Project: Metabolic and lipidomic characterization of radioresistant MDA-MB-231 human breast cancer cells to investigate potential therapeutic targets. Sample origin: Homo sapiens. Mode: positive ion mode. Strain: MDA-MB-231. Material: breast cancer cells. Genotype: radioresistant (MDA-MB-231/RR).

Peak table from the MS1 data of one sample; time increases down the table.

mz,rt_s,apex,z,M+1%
794.9,9,2.3e4,-,-
596.1,9,1.9e4,-,-
818.1,9,4.0e4,-,-
687.2,9,3.3e4,1,65
985.4,9,3.0e4,-,-
799.5,9,2.9e4,-,-
795.3,9,2.7e4,-,-
563.5,9,2.7e4,-,-
772.7,9,2.2e4,-,-
639.0,9,2.0e4,-,-
828.1,9,1.9e4,-,-
894.8,9,3.2e4,-,-
719.9,9,2.6e4,-,-
592.0,9,2.2e4,-,-
504.5,9,2.0e4,-,-
703.0,9,2.0e4,-,-
895.2,9,3.5e4,-,-
1035.9,9,3.0e4,-,-
703.4,9,2.7e4,-,-
1072.0,9,2.4e4,-,-
824.3,9,2.3e4,-,-
615.2,9,2.0e4,-,-
759.0,9,3.4e4,-,-
734.5,9,2.8e4,-,-
1033.5,10,2.3e4,-,-
796.8,10,2.9e4,-,-
1168.3,10,2.8e4,1,66
796.3,10,2.3e4,-,-
1033.8,10,2.1e4,-,-
769.4,10,2.0e4,-,-
805.3,10,3.2e4,-,-
797.4,10,2.5e4,-,-
616.9,10,2.2e4,-,-
782.4,10,3.2e4,-,-
630.5,10,2.0e4,-,-
1019.5,10,1.9e4,-,-
613.2,10,2.9e4,-,-
811.1,10,2.2e4,-,-
822.1,10,2.0e4,-,-
639.5,10,2.0e4,-,-
784.1,10,1.9e4,-,-
785.7,10,3.3e4,-,-
748.4,10,2.1e4,-,-
615.0,10,3.2e4,-,-
820.6,10,3.2e4,-,-
782.6,10,2.5e4,-,-
809.5,10,2.2e4,-,-
795.7,10,2.2e4,-,-
687.9,10,2.0e4,-,-
835.1,10,2.0e4,-,-
629.0,10,1.9e4,-,-
575.9,10,1.9e4,-,-
759.2,11,3.5e4,-,-
896.2,11,2.8e4,-,-
790.3,11,2.7e4,-,-
823.1,11,2.5e4,-,-
1072.2,11,2.2e4,-,-
758.7,11,3.2e4,-,-
1014.4,11,3.0e4,-,-
624.9,11,2.9e4,-,-
774.4,11,2.7e4,-,-
595.8,11,2.7e4,-,-
706.4,11,2.2e4,-,-
580.2,11,2.1e4,-,-
776.8,11,2.1e4,-,-
594.2,11,3.9e4,-,-
593.3,11,3.5e4,-,-
798.3,11,3.4e4,-,-
896.7,11,3.2e4,-,-
595.9,11,3.0e4,-,-
987.4,11,2.2e4,-,-
591.3,11,2.1e4,-,-
836.3,11,2.0e4,-,-
1017.7,11,2.0e4,-,-
794.9,11,1.9e4,-,-
707.5,11,1.9e4,-,-
720.5,11,3.9e4,1,45
576.4,11,3.1e4,-,-
775.4,11,2.9e4,-,-
831.6,11,2.9e4,-,-
832.9,11,2.7e4,-,-
1038.0,11,2.3e4,1,78
810.7,11,2.3e4,-,-
746.5,11,3.5e4,1,44
831.9,11,3.1e4,-,-
814.5,11,3.0e4,-,-
704.4,11,2.6e4,-,-
1169.4,11,2.5e4,1,92
1037.4,11,2.4e4,-,-
773.2,11,2.4e4,-,-
1042.4,11,2.2e4,1,54
590.5,11,2.2e4,-,-
810.9,11,2.2e4,-,-
782.8,11,2.1e4,-,-
598.6,11,1.9e4,-,-
733.4,11,3.2e4,-,-
762.4,11,3.2e4,-,-
774.7,11,2.8e4,-,-
626.9,11,2.5e4,-,-
624.5,11,2.5e4,-,-
824.9,11,2.4e4,-,-
640.9,11,2.4e4,-,-
485.1,11,2.2e4,-,-
735.5,11,2.1e4,-,-
806.5,11,2.1e4,-,-
827.9,11,2.0e4,-,-
577.8,11,2.0e4,-,-
575.3,11,1.9e4,-,-
895.6,11,3.6e4,1,75
758.1,11,3.4e4,-,-
785.3,11,3.2e4,-,-
985.4,11,2.7e4,1,89
776.4,11,2.4e4,-,-
639.3,11,2.4e4,-,-
897.1,11,2.2e4,-,-
835.0,11,2.2e4,-,-
718.4,11,2.0e4,1,54
688.2,11,2.0e4,-,-
780.4,11,2.0e4,-,-
817.1,11,3.6e4,-,-
1010.2,11,3.5e4,-,-
895.7,11,3.5e4,1,78
592.4,11,3.5e4,-,-
563.2,11,3.4e4,-,-
684.1,11,2.8e4,-,-
759.6,11,2.6e4,-,-
703.6,11,2.2e4,-,-
1037.6,11,2.2e4,-,-
812.7,11,2.1e4,1,75
533.2,11,2.1e4,-,-
763.0,11,2.0e4,-,-
789.3,12,4.0e4,-,-
784.7,12,3.4e4,-,-
1036.1,12,3.2e4,-,-
809.6,12,2.9e4,-,-
834.9,12,2.6e4,-,-
797.8,12,2.4e4,-,-
797.1,12,2.3e4,-,-
564.3,12,2.3e4,-,-
813.2,12,2.2e4,-,-
687.7,12,2.2e4,-,-
705.4,12,1.9e4,-,-
809.6,12,1.9e4,-,-
608.8,12,4.1e4,-,-
821.4,12,3.0e4,-,-
734.7,12,2.7e4,-,-
834.2,12,2.7e4,-,-
814.9,12,2.7e4,-,-
825.3,12,2.6e4,-,-
606.7,12,2.5e4,-,-
824.5,12,2.4e4,-,-
576.3,12,2.2e4,-,-
748.2,12,2.2e4,-,-
702.9,12,2.2e4,-,-
813.2,12,2.1e4,-,-
985.2,12,2.0e4,-,-
531.7,12,2.0e4,-,-
811.3,12,1.9e4,-,-
595.4,12,3.4e4,-,-
1035.7,12,3.0e4,-,-
746.4,12,2.7e4,-,-
791.2,12,2.0e4,-,-
575.6,12,2.0e4,-,-
616.4,12,1.9e4,-,-
593.0,12,4.0e4,-,-
617.4,12,2.0e4,-,-
611.0,12,3.8e4,-,-
721.4,12,2.6e4,-,-
775.2,12,2.6e4,-,-
584.7,13,3.4e4,-,-
638.9,13,2.1e4,-,-
720.0,13,1.9e4,-,-
594.2,13,3.6e4,-,-
641.0,13,2.2e4,-,-
1037.8,13,2.1e4,-,-
835.4,13,2.2e4,-,-
640.4,13,2.1e4,-,-
798.9,13,2.9e4,-,-
804.9,13,4.1e4,-,-
720.3,13,3.5e4,-,-
747.3,13,2.5e4,-,-
576.6,13,3.1e4,-,-
607.5,13,2.7e4,-,-
597.1,13,2.0e4,-,-
593.1,13,3.1e4,-,-
593.4,13,3.0e4,-,-
630.9,13,2.6e4,-,-
1013.8,14,4.0e4,-,-
1035.1,14,2.5e4,-,-
685.8,14,2.1e4,-,-
640.7,14,2.0e4,-,-
718.6,14,2.0e4,-,-
776.6,14,2.0e4,-,-
1039.5,14,1.9e4,-,-
563.1,14,3.2e4,-,-
799.4,14,2.8e4,-,-
796.6,14,2.3e4,-,-
680.1,14,2.2e4,-,-
687.0,14,2.3e4,-,-
750.3,14,2.1e4,-,-
610.0,14,3.5e4,-,-
625.0,14,3.1e4,-,-
894.9,14,2.0e4,-,-
799.8,14,3.7e4,-,-
785.5,14,2.6e4,-,-
564.3,14,2.6e4,-,-
624.1,14,2.3e4,-,-
721.4,14,2.3e4,-,-
814.3,14,2.2e4,-,-
623.4,14,2.1e4,-,-
808.4,14,2.1e4,-,-
577.5,14,2.7e4,-,-
576.7,15,3.2e4,-,-
733.5,15,2.8e4,-,-
734.6,15,3.5e4,1,57
564.5,15,2.3e4,-,-
790.6,15,2.3e4,-,-
608.6,15,4.0e4,-,-
1014.3,15,3.4e4,1,54
834.1,15,2.7e4,-,-
846.5,15,2.3e4,-,-
704.4,15,2.2e4,-,-
836.0,15,2.2e4,-,-
758.5,15,3.7e4,-,-
774.9,15,3.0e4,-,-
1014.4,15,2.8e4,-,-
688.1,15,2.0e4,-,-
613.4,15,2.4e4,-,-
843.0,15,1.9e4,-,-
610.4,15,4.0e4,-,-
507.3,15,2.7e4,-,-
1036.9,15,2.5e4,-,-
825.3,15,2.4e4,-,-
822.8,15,2.2e4,-,-
774.2,15,2.2e4,-,-
778.3,15,2.1e4,-,-
604.9,15,2.0e4,-,-
1009.4,15,3.6e4,-,-
607.0,15,2.5e4,-,-
805.8,15,1.9e4,1,75
784.6,15,3.3e4,-,-
586.2,15,3.1e4,-,-
746.5,15,2.5e4,-,-
808.6,15,2.0e4,-,-
592.5,16,3.7e4,-,-
627.8,16,2.4e4,-,-
776.9,16,2.0e4,-,-
782.5,16,2.4e4,-,-
831.8,16,2.3e4,-,-
685.0,16,2.8e4,-,-
614.7,16,2.2e4,-,-
721.4,16,2.4e4,-,-
1008.5,16,2.3e4,-,-
719.0,16,2.1e4,-,-
579.0,16,3.7e4,-,-
775.1,16,3.0e4,-,-
798.6,16,2.8e4,-,-
805.6,16,2.5e4,-,-
1037.4,16,2.4e4,1,48
703.5,16,2.1e4,-,-
624.2,16,2.0e4,-,-
810.3,16,1.9e4,-,-
791.3,16,1.9e4,-,-
593.2,16,2.9e4,-,-
584.4,16,2.2e4,-,-
508.6,16,2.1e4,-,-
684.8,16,2.0e4,-,-
580.8,16,1.9e4,-,-
821.1,16,2.5e4,-,-
590.9,16,2.2e4,-,-
576.8,16,2.9e4,-,-
627.5,16,2.0e4,-,-
684.0,16,2.6e4,-,-
720.6,17,4.1e4,1,36
774.3,17,1.9e4,-,-
614.9,17,2.7e4,-,-
830.8,17,2.1e4,-,-
790.5,17,2.4e4,-,-
783.1,17,2.2e4,-,-
785.6,17,3.5e4,-,-
761.9,17,3.5e4,-,-
826.0,17,2.0e4,-,-
832.5,17,3.2e4,-,-
817.8,17,2.9e4,-,-
895.3,17,2.6e4,-,-
616.6,17,2.1e4,-,-
537.2,17,2.0e4,-,-
816.9,17,3.4e4,-,-
774.7,17,2.8e4,-,-
608.3,17,2.5e4,-,-
703.5,17,2.4e4,-,-
718.4,17,2.3e4,-,-
775.5,17,2.3e4,-,-
683.9,17,2.3e4,-,-
747.5,17,2.2e4,-,-
611.3,17,3.4e4,-,-
615.1,17,2.5e4,-,-
734.8,17,2.5e4,-,-
642.2,17,2.1e4,-,-
806.1,17,2.0e4,-,-
593.0,18,3.8e4,-,-
1013.8,18,3.3e4,-,-
612.8,18,2.5e4,-,-
614.0,18,1.9e4,-,-
563.2,18,2.8e4,-,-
799.0,18,2.6e4,-,-
584.5,18,2.5e4,-,-
641.4,18,2.4e4,-,-
810.0,18,1.9e4,-,-
760.0,18,3.3e4,-,-
746.5,18,3.0e4,-,-
508.7,18,2.6e4,-,-
686.8,18,2.2e4,-,-
732.2,18,2.1e4,-,-
818.0,18,3.3e4,-,-
592.1,18,2.8e4,-,-
748.6,18,2.3e4,1,39
775.8,18,2.0e4,-,-
732.6,18,4.1e4,-,-
785.9,18,3.5e4,-,-
627.1,18,2.7e4,-,-
1010.2,18,3.8e4,-,-
624.9,18,2.9e4,-,-
532.1,18,2.6e4,-,-
791.2,18,2.4e4,-,-
686.0,18,2.4e4,-,-
685.1,18,2.3e4,-,-
1015.3,18,2.0e4,-,-
582.9,18,1.9e4,-,-
1010.1,18,3.2e4,-,-
779.1,18,2.5e4,-,-
595.5,18,2.3e4,-,-
986.2,18,2.1e4,-,-
758.6,18,3.2e4,-,-
768.5,18,2.8e4,-,-
608.0,18,2.8e4,-,-
704.4,18,2.6e4,-,-
624.1,18,2.6e4,-,-
607.0,18,2.5e4,-,-
797.3,18,2.1e4,-,-
806.1,18,2.0e4,-,-
507.6,19,4.1e4,-,-
578.4,19,3.5e4,-,-
532.1,19,3.3e4,-,-
833.2,19,2.7e4,-,-
719.8,19,2.7e4,-,-
828.6,19,2.0e4,-,-
720.3,19,4.0e4,-,-
987.3,19,2.0e4,1,55
809.6,19,1.9e4,-,-
627.0,19,3.2e4,-,-
814.9,19,2.8e4,-,-
622.9,19,2.1e4,-,-
789.5,19,2.8e4,-,-
532.5,19,2.0e4,-,-
590.9,19,2.0e4,-,-
640.6,19,2.0e4,-,-
703.4,19,2.5e4,-,-
823.3,19,2.1e4,-,-
782.6,19,2.0e4,-,-
580.1,19,2.4e4,-,-
564.1,19,2.2e4,-,-
613.3,19,2.2e4,-,-
758.6,19,3.4e4,-,-
587.2,19,2.6e4,-,-
586.2,19,2.4e4,-,-
605.5,19,1.9e4,-,-
821.1,19,2.7e4,1,61
822.6,19,2.6e4,-,-
564.4,19,2.1e4,-,-
828.1,19,1.9e4,-,-
799.9,20,2.7e4,-,-
593.7,20,3.4e4,-,-
732.3,20,3.1e4,-,-
759.8,20,2.5e4,-,-
591.2,20,2.3e4,-,-
795.8,20,2.3e4,-,-
1168.3,20,2.2e4,-,-
785.7,20,3.5e4,-,-
612.9,20,2.8e4,-,-
810.4,20,2.3e4,-,-
759.1,20,3.0e4,-,-
626.8,20,2.9e4,-,-
796.2,20,2.4e4,-,-
721.5,20,2.2e4,-,-
718.4,20,2.2e4,-,-
776.9,20,2.1e4,-,-
800.0,20,4.0e4,-,-
797.6,20,2.6e4,-,-
607.6,20,2.3e4,-,-
895.6,20,2.8e4,-,-
895.9,20,2.6e4,1,67
615.0,20,2.6e4,-,-
985.3,20,2.6e4,-,-
622.7,20,2.0e4,-,-
1036.1,20,2.5e4,-,-
1037.5,20,2.2e4,1,71
793.4,20,2.1e4,-,-
611.8,20,2.6e4,-,-
586.1,20,2.3e4,-,-
